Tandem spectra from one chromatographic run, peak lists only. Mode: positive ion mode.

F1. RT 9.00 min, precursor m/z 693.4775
#Ion m/z	RelativeIntensity
120.076	18
138.051	15
170.103	13
171.067	12
189.080	14
209.092	16
229.155	14
257.048	13
271.074	14
282.285	13
317.076	13
327.237	14
336.147	13
340.137	13
378.324	14
498.232	15
518.184	14
693.474	999

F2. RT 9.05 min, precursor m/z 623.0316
#Ion m/z	RelativeIntensity
289.944	98
329.955	57
331.952	91
351.961	117
353.951	61
393.970	204
413.973	128
415.971	200
455.986	216
457.979	55
475.994	271
477.989	412
478.984	57
540.007	956
541.011	178
558.018	370
559.020	63
623.032	999

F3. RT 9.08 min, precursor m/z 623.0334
#Ion m/z	RelativeIntensity
125.990	41
289.944	59
292.925	59
331.954	134
351.955	73
393.968	203
395.967	49
413.980	138
415.971	151
455.986	171
457.981	73
475.993	173
477.991	389
540.005	999
541.010	125
558.018	299
559.018	47
623.029	891

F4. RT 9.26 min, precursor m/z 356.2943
#Ion m/z	RelativeIntensity
101.041	384
117.035	228
119.052	999
123.046	241
123.120	232
133.068	448
135.121	253
142.084	253
147.081	554
149.057	296
151.077	262
163.073	244
170.138	250
175.113	372
184.109	244
186.023	250
257.048	265
292.076	232

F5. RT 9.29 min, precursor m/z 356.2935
#Ion m/z	RelativeIntensity
95.074	344
96.995	592
98.100	267
99.027	267
113.043	284
119.054	999
120.051	341
133.069	351
137.069	404
142.093	314
147.077	267
152.107	384
156.087	314
188.104	274
213.159	287
293.160	368
310.209	468
315.262	565

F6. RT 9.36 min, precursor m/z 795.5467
#Ion m/z	RelativeIntensity
151.069	40
229.125	48
229.152	59
252.107	34
267.155	48
290.943	43
295.193	34
300.186	34
345.147	39
383.237	52
385.271	36
410.242	48
501.179	47
793.321	34
793.552	34
795.544	999

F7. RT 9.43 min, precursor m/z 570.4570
#Ion m/z	RelativeIntensity
131.072	60
133.084	999
134.086	113
135.087	38
177.112	371
179.114	39
221.135	106
239.152	64
254.154	50
282.273	39
283.177	79
310.317	41
311.310	63
326.213	40
327.202	171
364.180	65
371.230	565
372.227	99

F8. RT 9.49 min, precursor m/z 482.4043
#Ion m/z	RelativeIntensity
126.062	45
133.084	999
134.088	80
160.043	39
172.099	39
175.096	51
177.112	354
178.114	69
195.120	113
214.043	42
221.144	79
223.108	61
239.150	209
283.175	919
284.174	87
434.202	76
435.204	53
442.212	43

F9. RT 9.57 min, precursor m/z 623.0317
#Ion m/z	RelativeIntensity
287.947	54
289.945	83
291.938	51
331.951	117
351.959	61
393.967	199
413.972	115
415.969	116
455.987	182
457.986	67
475.992	214
477.988	339
540.005	999
541.003	139
558.017	315
619.441	123
620.441	142
623.029	957

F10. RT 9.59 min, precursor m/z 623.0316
#Ion m/z	RelativeIntensity
269.937	57
289.944	115
329.958	75
331.953	148
351.958	99
353.954	57
393.968	211
413.979	166
415.973	149
455.985	193
457.982	71
475.993	256
477.988	341
478.995	69
540.005	962
541.007	100
558.019	385
623.032	999

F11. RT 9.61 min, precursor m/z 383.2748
#Ion m/z	RelativeIntensity
126.090	107
158.056	72
177.055	65
180.101	71
208.095	108
224.094	91
234.108	117
235.117	113
251.107	109
263.101	426
264.099	116
267.075	76
280.174	96
291.169	416
319.168	70
336.228	416
381.288	560
383.277	999

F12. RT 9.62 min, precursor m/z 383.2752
#Ion m/z	RelativeIntensity
112.075	82
126.084	105
143.077	52
168.102	70
207.113	49
208.095	149
209.098	55
224.092	50
227.105	51
234.113	206
263.104	258
279.170	173
291.170	216
292.171	60
319.160	49
336.229	322
381.285	236
383.276	999

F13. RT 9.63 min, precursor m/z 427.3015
#Ion m/z	RelativeIntensity
106.069	44
121.030	44
167.102	70
171.016	71
175.030	41
183.048	41
192.064	46
195.095	50
201.140	43
250.122	51
265.097	45
315.118	62
324.327	59
371.167	49
401.156	40
425.202	59
425.297	90
427.302	999

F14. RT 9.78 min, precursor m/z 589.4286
#Ion m/z	RelativeIntensity
587.550	122
589.428	999

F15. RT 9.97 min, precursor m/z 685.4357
#Ion m/z	RelativeIntensity
188.064	37
195.114	125
209.157	62
215.139	201
234.016	42
244.132	40
255.137	43
375.242	35
409.243	241
412.213	56
419.148	35
441.239	59
443.236	38
459.191	43
469.229	67
470.236	61
489.257	39
685.438	999

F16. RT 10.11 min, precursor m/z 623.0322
#Ion m/z	RelativeIntensity
289.942	77
311.949	50
329.956	54
331.950	90
351.961	94
353.955	65
393.966	223
413.976	132
415.972	118
455.988	181
457.987	61
475.992	214
477.987	468
478.984	60
540.005	999
541.013	111
558.016	295
623.033	955

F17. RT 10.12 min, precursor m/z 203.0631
#Ion m/z	RelativeIntensity
118.064	59
122.075	59
148.092	55
188.039	119
203.064	999

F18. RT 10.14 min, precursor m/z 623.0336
#Ion m/z	RelativeIntensity
289.944	73
290.930	52
329.956	52
331.954	117
333.951	75
351.963	72
393.972	228
413.974	163
415.972	134
455.990	160
457.989	51
475.996	242
477.988	423
478.984	55
540.007	999
541.004	103
558.018	349
623.032	991

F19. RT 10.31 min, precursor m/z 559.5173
#Ion m/z	RelativeIntensity
120.044	42
132.099	43
135.082	45
155.041	46
162.080	43
229.156	102
241.108	45
277.147	48
297.133	53
302.103	46
307.099	46
313.100	44
373.211	71
415.168	48
501.233	43
517.290	51
559.519	999

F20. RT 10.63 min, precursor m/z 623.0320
#Ion m/z	RelativeIntensity
204.973	52
245.935	53
289.947	67
331.954	123
353.955	57
373.964	58
393.971	199
413.978	102
415.975	139
455.988	181
457.975	65
475.994	249
477.990	329
478.990	74
540.005	812
541.004	170
558.017	336
623.033	999

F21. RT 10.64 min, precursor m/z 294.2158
#Ion m/z	RelativeIntensity
105.068	64
125.072	156
137.068	119
137.096	63
162.083	123
164.999	135
191.114	130
193.132	127
216.001	72
221.165	246
235.088	77
237.119	63
247.141	336
248.148	142
249.161	999
250.161	193
292.199	90
294.212	139

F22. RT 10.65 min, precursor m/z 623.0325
#Ion m/z	RelativeIntensity
289.948	94
290.933	68
291.941	57
331.952	121
351.960	68
352.943	83
371.962	72
393.967	241
413.975	162
415.967	117
455.990	275
475.993	219
477.988	552
479.001	124
540.005	999
541.012	152
558.020	358
623.030	903

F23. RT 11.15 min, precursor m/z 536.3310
#Ion m/z	RelativeIntensity
253.042	346
254.046	41
271.047	31
281.292	97
282.230	41
282.278	999
283.280	204
299.304	156
309.105	350
310.110	50
327.112	36
365.168	331
366.181	33
392.219	30
421.232	65
489.266	48
497.272	42
499.274	210

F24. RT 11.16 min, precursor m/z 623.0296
#Ion m/z	RelativeIntensity
168.002	69
287.946	84
289.941	76
290.925	78
331.955	83
353.968	54
393.967	67
395.964	86
413.975	74
415.971	87
455.988	99
457.980	56
475.993	195
477.990	289
540.005	999
541.015	101
558.015	289
623.032	610

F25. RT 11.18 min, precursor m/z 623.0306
#Ion m/z	RelativeIntensity
269.934	81
311.961	85
331.954	313
351.962	93
353.958	94
393.970	274
413.978	144
415.974	191
455.985	350
457.987	90
475.994	336
477.986	590
540.007	999
541.015	168
558.014	386
559.519	126
560.532	82
623.031	966

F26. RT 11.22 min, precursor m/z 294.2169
#Ion m/z	RelativeIntensity
109.096	66
125.070	267
134.092	85
137.071	108
138.065	70
151.105	63
164.099	63
193.133	70
202.015	76
221.135	65
221.166	304
237.124	161
247.148	216
249.158	999
250.161	278
254.279	65
265.093	76
294.218	382

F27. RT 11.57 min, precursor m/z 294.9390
#Ion m/z	RelativeIntensity
120.985	87
125.071	176
158.964	129
164.993	169
165.096	78
166.124	75
193.134	155
211.080	73
216.003	123
221.150	98
247.138	127
248.145	147
249.158	999
250.161	302
251.137	79
254.280	102
278.972	81
293.171	128

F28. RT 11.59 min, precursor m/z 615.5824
#Ion m/z	RelativeIntensity
214.991	57
243.986	49
361.009	52
388.167	47
401.133	49
437.198	117
459.182	54
476.136	53
559.513	50
573.016	66
613.275	48
615.580	999

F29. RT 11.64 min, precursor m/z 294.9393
#Ion m/z	RelativeIntensity
125.073	90
126.056	55
137.132	50
152.041	47
164.993	124
193.134	68
195.078	49
221.165	160
234.108	59
248.147	119
249.158	999
250.161	107
254.284	128
260.121	45
293.035	55
293.126	63
293.199	45

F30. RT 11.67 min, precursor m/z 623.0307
#Ion m/z	RelativeIntensity
265.947	89
329.951	73
331.948	94
333.942	110
351.970	69
393.974	136
395.960	89
413.979	220
415.966	107
455.989	155
457.985	100
475.995	211
478.011	219
540.011	999
558.021	365
620.444	69
621.433	69
623.034	821

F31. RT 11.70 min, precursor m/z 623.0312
#Ion m/z	RelativeIntensity
162.047	109
204.967	129
269.935	210
331.947	129
351.962	165
353.954	343
354.950	163
371.957	195
393.969	329
413.979	130
415.974	258
455.978	253
475.990	280
477.989	529
540.003	999
541.015	124
558.016	589
623.030	956

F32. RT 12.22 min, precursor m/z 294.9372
#Ion m/z	RelativeIntensity
95.082	63
123.111	66
125.067	118
130.996	64
137.070	143
158.959	84
161.018	84
202.118	64
221.162	323
232.987	64
247.143	128
247.969	76
249.157	999
250.164	138
251.184	68
292.199	131
293.173	149
293.202	64

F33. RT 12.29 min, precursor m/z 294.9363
#Ion m/z	RelativeIntensity
125.071	79
131.010	64
134.093	52
137.068	90
158.953	54
164.996	127
221.163	333
229.054	52
236.092	57
237.110	65
247.128	92
247.968	54
248.146	93
249.159	999
250.164	110
254.285	164
293.129	79
293.200	86

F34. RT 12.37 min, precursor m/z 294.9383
#Ion m/z	RelativeIntensity
125.069	167
129.071	55
131.006	126
151.144	52
158.965	93
164.993	136
193.136	72
216.003	70
221.169	153
222.174	60
247.141	98
248.120	55
249.161	999
251.031	63
251.138	131
252.165	50
293.136	54
293.200	67

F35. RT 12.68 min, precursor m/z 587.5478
#Ion m/z	RelativeIntensity
132.986	36
158.028	44
177.047	41
190.009	39
199.999	40
301.054	38
311.058	36
377.206	38
437.186	78
541.258	35
587.548	999

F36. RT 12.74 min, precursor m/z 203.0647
#Ion m/z	RelativeIntensity
101.071	65
144.068	104
158.121	159
159.099	115
188.044	101
203.063	999

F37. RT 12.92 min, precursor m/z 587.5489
#Ion m/z	RelativeIntensity
142.044	24
161.097	29
175.035	84
196.989	24
198.995	32
206.925	26
275.146	24
297.171	26
311.002	27
314.031	27
367.111	24
368.135	25
377.117	24
437.190	35
515.172	27
530.167	28
585.583	27
587.550	999

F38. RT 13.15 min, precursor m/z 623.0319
#Ion m/z	RelativeIntensity
287.946	95
289.942	66
331.954	115
333.946	59
351.959	97
393.970	166
395.965	55
413.976	127
415.972	148
455.983	206
457.989	65
475.992	215
477.989	381
478.987	58
540.007	999
541.008	144
558.015	326
623.031	907

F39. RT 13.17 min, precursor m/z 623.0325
#Ion m/z	RelativeIntensity
245.937	46
289.942	66
331.953	117
351.959	87
353.955	57
373.966	39
393.969	215
413.978	130
415.973	157
455.986	184
457.984	53
475.992	199
477.990	332
478.991	42
540.006	981
541.006	119
558.016	383
623.033	999

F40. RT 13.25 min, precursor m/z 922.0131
#Ion m/z	RelativeIntensity
138.041	66
186.124	125
229.156	138
230.118	103
244.127	64
274.094	173
275.092	109
340.163	66
350.133	75
350.168	71
538.302	63
622.031	89
644.410	73
699.381	71
827.230	62
888.919	81
913.424	71
922.010	999

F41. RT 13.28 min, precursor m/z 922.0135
#Ion m/z	RelativeIntensity
115.087	73
186.076	84
204.087	126
229.130	91
229.151	76
245.113	96
274.092	70
350.174	83
351.175	142
411.190	73
622.034	208
663.521	73
695.397	87
726.262	79
736.254	78
789.984	97
835.272	77
922.015	999

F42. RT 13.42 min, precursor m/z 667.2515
#Ion m/z	RelativeIntensity
101.070	58
102.040	61
120.078	54
152.056	78
174.043	71
186.121	204
191.113	60
215.133	53
230.102	61
250.091	54
263.093	96
284.126	72
367.353	68
431.323	58
540.009	150
592.795	56
622.030	999
623.042	56

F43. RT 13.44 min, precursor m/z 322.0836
#Ion m/z	RelativeIntensity
97.029	124
128.044	51
152.056	999
153.042	116
207.052	66
208.051	44
217.026	48
224.102	45
225.943	47
231.109	43
245.932	46
277.122	69
310.038	42

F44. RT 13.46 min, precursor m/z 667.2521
#Ion m/z	RelativeIntensity
147.079	79
186.123	109
195.115	47
201.125	51
227.061	44
229.156	45
244.126	43
245.077	76
263.089	58
295.197	36
457.149	45
485.157	38
514.091	42
539.998	41
621.949	62
622.029	999
623.025	219
624.030	46

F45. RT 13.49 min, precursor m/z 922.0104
#Ion m/z	RelativeIntensity
126.056	59
173.136	37
203.065	41
211.141	51
227.104	36
229.150	45
234.108	63
241.080	37
245.120	105
274.092	54
292.097	119
396.239	38
414.160	38
511.245	44
729.380	42
737.922	47
879.369	40
922.015	999

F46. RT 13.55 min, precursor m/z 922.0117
#Ion m/z	RelativeIntensity
158.960	55
167.028	53
169.137	46
186.075	50
204.087	103
212.101	59
219.111	68
230.117	51
246.118	46
256.083	89
258.103	55
274.084	75
387.768	48
640.767	47
732.108	62
827.267	55
866.237	58
922.015	999

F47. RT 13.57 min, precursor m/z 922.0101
#Ion m/z	RelativeIntensity
114.068	55
120.077	70
186.072	72
214.071	84
229.157	103
230.121	145
244.136	55
249.159	52
257.123	58
259.034	54
274.093	124
292.097	67
628.583	55
677.960	55
697.849	56
789.975	60
870.391	53
922.011	999

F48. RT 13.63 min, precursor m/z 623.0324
#Ion m/z	RelativeIntensity
287.947	45
289.942	62
290.926	45
331.953	102
351.958	102
353.950	45
393.970	228
413.978	142
415.972	139
455.987	244
457.982	76
475.992	244
477.988	359
540.006	999
541.009	135
558.017	317
559.017	46
623.032	958

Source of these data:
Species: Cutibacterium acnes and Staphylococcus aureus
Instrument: maXis
This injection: medium: BHI liquid medium; method: C18 reversed phase, ESI positive, maXis Q-TOF; material: culture supernatant XAD16 extract; setting: anaerobic culture; treatment: coculture; strain: KPA171202 and JE2
Project: C.acnes and S.aureus BHI coculture Pos XAD
Keywords: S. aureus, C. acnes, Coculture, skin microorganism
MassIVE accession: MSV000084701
